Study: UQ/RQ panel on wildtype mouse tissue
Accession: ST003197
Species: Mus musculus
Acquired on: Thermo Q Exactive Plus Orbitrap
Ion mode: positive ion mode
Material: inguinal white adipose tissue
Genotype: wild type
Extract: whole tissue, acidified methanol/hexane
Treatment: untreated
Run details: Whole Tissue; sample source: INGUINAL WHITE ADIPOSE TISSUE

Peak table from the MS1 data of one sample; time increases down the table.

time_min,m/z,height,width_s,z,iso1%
1.56,815.7,1.6e4,25,-,-
1.56,620.4,1.6e4,19,-,-
1.57,872.7,9.2e3,5,-,-
1.57,605.5,1.8e4,2,-,-
1.57,603.5,1.2e4,1,-,-
1.58,766.5,1.5e4,50,-,-
1.58,812.5,1.7e4,113,-,-
1.60,605.6,1.6e4,2,1,42
1.62,603.5,1.5e4,3,-,-
1.63,627.5,2.5e4,82,-,-
1.63,605.5,1.9e4,1,-,-
1.63,730.6,9.1e3,5,1,55
1.65,605.5,1.6e4,2,1,49
1.65,836.5,1.3e4,11,-,-
1.67,603.5,1.3e4,1,-,-
1.67,793.6,1.1e4,55,-,-
1.68,634.5,1.3e4,29,-,-
1.69,836.5,1.3e4,10,-,-
1.69,605.5,1.7e4,1,1,46
1.69,686.5,1.0e4,2,-,-
1.73,603.5,1.5e4,3,-,-
1.74,601.5,9.0e3,2,-,-
1.75,605.5,1.6e4,3,-,-
1.75,642.5,1.1e4,3,-,-
1.75,644.5,9.5e3,15,-,-
1.75,818.6,1.0e4,10,-,-
1.77,605.5,1.7e4,1,-,-
1.77,603.5,1.2e4,1,-,-
1.79,603.5,1.2e4,1,-,-
1.80,761.6,2.2e4,4,-,-
1.81,605.5,1.7e4,2,-,-
1.81,815.7,1.5e4,19,-,-
1.82,603.5,1.6e4,2,-,-
1.83,605.5,1.9e4,2,-,-
1.85,605.5,1.8e4,1,1,39
1.85,760.6,3.6e4,10,-,-
1.86,603.5,1.2e4,2,1,45
1.87,605.5,1.6e4,1,1,54
1.87,620.4,1.4e4,2,-,-
1.87,678.5,1.3e4,48,-,-
1.87,760.6,3.8e4,3,-,-
1.87,603.5,1.4e4,2,-,-
1.88,761.6,1.9e4,5,-,-
1.88,818.6,9.6e3,6,-,-
1.89,605.5,1.6e4,1,-,-
1.89,836.5,1.2e4,3,-,-
1.90,603.5,1.5e4,1,1,43
1.91,605.5,1.8e4,1,-,-
1.91,603.5,1.5e4,1,1,42
1.92,620.4,1.4e4,17,-,-
1.92,605.5,1.6e4,2,-,-
1.93,760.6,3.3e4,2,-,-
1.93,603.5,1.2e4,1,1,44
1.96,836.5,1.2e4,5,-,-
1.97,605.5,1.7e4,2,1,40
1.97,605.5,1.7e4,1,-,-
2.00,760.6,3.6e4,5,-,-
2.00,603.5,1.4e4,3,-,-
2.02,605.5,2.1e4,2,-,-
2.03,605.5,1.6e4,1,-,-
2.03,603.5,1.3e4,1,-,-
2.04,605.5,1.6e4,1,-,-
2.05,605.5,1.8e4,1,-,-
2.06,603.5,1.3e4,2,-,-
2.06,818.6,9.6e3,1,1,63
2.06,605.5,1.6e4,1,-,-
2.07,605.5,1.6e4,1,-,-
2.08,603.5,1.4e4,1,1,63
2.09,760.6,3.8e4,7,-,-
2.09,605.5,1.6e4,1,1,42
2.10,605.5,1.8e4,1,1,46
2.11,603.5,1.2e4,2,1,48
2.12,815.7,1.4e4,10,-,-
2.12,606.6,8.8e3,2,-,-
2.12,601.5,9.3e3,6,1,47
2.12,605.5,1.8e4,1,-,-
2.13,761.6,1.9e4,38,-,-
2.14,818.6,1.0e4,6,-,-
2.14,605.5,1.8e4,1,-,-
2.14,680.5,9.3e3,4,-,-
2.15,603.5,1.4e4,1,-,-
2.15,605.6,1.6e4,1,1,41
2.15,760.6,3.5e4,9,-,-
2.18,603.5,1.3e4,2,1,47
2.19,605.5,1.8e4,2,-,-
2.19,768.6,2.0e4,90,-,-
2.20,836.5,1.4e4,13,-,-
2.20,606.6,9.6e3,2,-,-
2.21,603.5,1.3e4,2,-,-
2.21,605.5,1.7e4,1,-,-
2.21,641.4,9.3e3,3,1,56
2.23,603.5,1.4e4,2,-,-
2.23,610.2,1.3e4,16,-,-
2.24,605.5,2.0e4,1,1,40
2.24,628.5,1.3e4,15,-,-
2.25,605.5,1.8e4,1,-,-
2.26,634.5,1.2e4,15,-,-
2.27,603.5,1.2e4,1,1,44
2.28,760.2,1.3e4,174,-,-
2.28,620.4,1.5e4,20,-,-
2.28,759.2,1.3e4,21,-,-
2.30,603.5,1.2e4,1,-,-
2.30,815.7,1.4e4,4,-,-
2.31,603.5,1.3e4,1,-,-
2.31,634.5,1.2e4,24,-,-
2.32,605.5,1.7e4,2,-,-
2.33,628.5,1.0e4,17,-,-
2.33,769.6,1.1e4,46,-,-
2.34,760.6,3.2e4,1,-,-
2.34,836.5,1.3e4,25,-,-
2.34,815.7,1.2e4,2,-,-
2.35,605.5,1.8e4,1,1,44
2.36,605.5,1.5e4,1,-,-
2.38,605.5,1.7e4,1,1,42
2.38,788.6,1.9e4,46,-,-
2.39,603.5,1.3e4,1,-,-
2.40,605.5,1.6e4,1,1,50
2.41,605.5,1.6e4,1,-,-
2.41,603.5,1.4e4,2,-,-
2.42,766.5,1.4e4,17,-,-
2.46,818.6,1.1e4,13,-,-
2.49,605.5,1.8e4,1,1,36
2.49,610.2,1.3e4,20,-,-
2.49,603.5,1.4e4,2,-,-
2.51,620.4,1.3e4,2,-,-
2.52,605.5,1.7e4,2,-,-
2.52,601.5,1.1e4,1,-,-
2.54,760.6,3.7e4,32,-,-
2.55,603.5,1.5e4,2,-,-
2.55,605.5,1.7e4,1,1,41
2.56,603.5,1.4e4,2,1,43
2.58,818.6,8.8e3,8,-,-
2.58,761.6,1.6e4,1,-,-
2.59,815.7,1.4e4,17,1,49
2.59,605.5,1.5e4,1,1,52
2.59,603.5,1.1e4,1,-,-
2.61,605.5,1.5e4,1,1,51
2.62,605.5,1.5e4,1,-,-
2.62,603.5,1.5e4,2,-,-
2.62,628.5,9.2e3,9,-,-
2.64,620.4,1.4e4,11,-,-
2.64,605.5,1.9e4,3,-,-
2.65,815.7,1.2e4,1,-,-
2.65,818.6,9.3e3,2,-,-
2.67,818.6,9.4e3,1,-,-
2.69,818.6,1.1e4,2,-,-
2.70,836.5,1.2e4,6,-,-
2.71,815.7,1.4e4,9,1,54
2.71,761.6,1.7e4,16,-,-
2.71,605.5,1.7e4,3,-,-
2.71,603.5,1.5e4,4,-,-
2.72,766.5,1.3e4,9,-,-
2.72,603.5,1.4e4,1,-,-
2.74,605.5,1.7e4,1,1,52
2.74,603.5,1.1e4,1,-,-
2.75,644.5,9.2e3,42,1,32
2.76,603.5,1.2e4,1,1,53
2.78,836.5,1.1e4,2,-,-
2.79,603.5,1.3e4,1,-,-
2.80,603.5,1.7e4,2,-,-
2.81,605.5,1.7e4,2,-,-
2.81,836.5,9.8e3,1,-,-
2.81,788.6,2.0e4,16,-,-
2.82,818.6,9.8e3,8,-,-
2.82,605.5,1.6e4,1,-,-
2.84,836.5,1.3e4,9,-,-
2.84,815.7,1.4e4,2,1,58
2.84,603.5,1.2e4,1,-,-
2.85,605.5,1.8e4,1,1,41
2.86,603.5,1.2e4,1,-,-
2.87,603.5,1.2e4,1,1,51
2.88,818.6,9.2e3,3,-,-
2.89,605.5,1.7e4,2,-,-
2.89,815.7,1.2e4,4,-,-
2.90,766.5,1.4e4,13,-,-
2.93,603.5,1.8e4,4,1,50
2.94,605.5,1.7e4,3,1,40
2.96,610.2,1.2e4,25,-,-
2.97,605.5,1.7e4,2,-,-
2.98,815.7,1.3e4,2,1,59
2.99,766.5,1.5e4,42,-,-
2.99,818.6,9.5e3,53,-,-
2.99,836.5,1.2e4,9,-,-
3.00,605.5,1.6e4,4,1,43
3.00,815.7,1.3e4,5,1,41
3.01,627.5,2.0e4,62,-,-
3.11,603.5,1.3e4,19,-,-
3.12,664.5,2.9e4,61,-,-
3.13,605.5,1.7e4,2,1,44
3.13,628.5,1.1e4,66,-,-
3.15,686.2,1.1e4,74,-,-
3.16,760.6,3.4e4,32,-,-
3.19,836.5,1.0e4,8,-,-
3.30,605.5,1.8e4,9,-,-
3.35,836.5,1.3e4,12,-,-
3.41,603.5,1.3e4,7,-,-
3.43,605.5,1.6e4,7,1,47
3.46,603.5,1.5e4,9,-,-
3.57,760.6,3.1e4,15,-,-
3.63,605.5,1.6e4,4,-,-
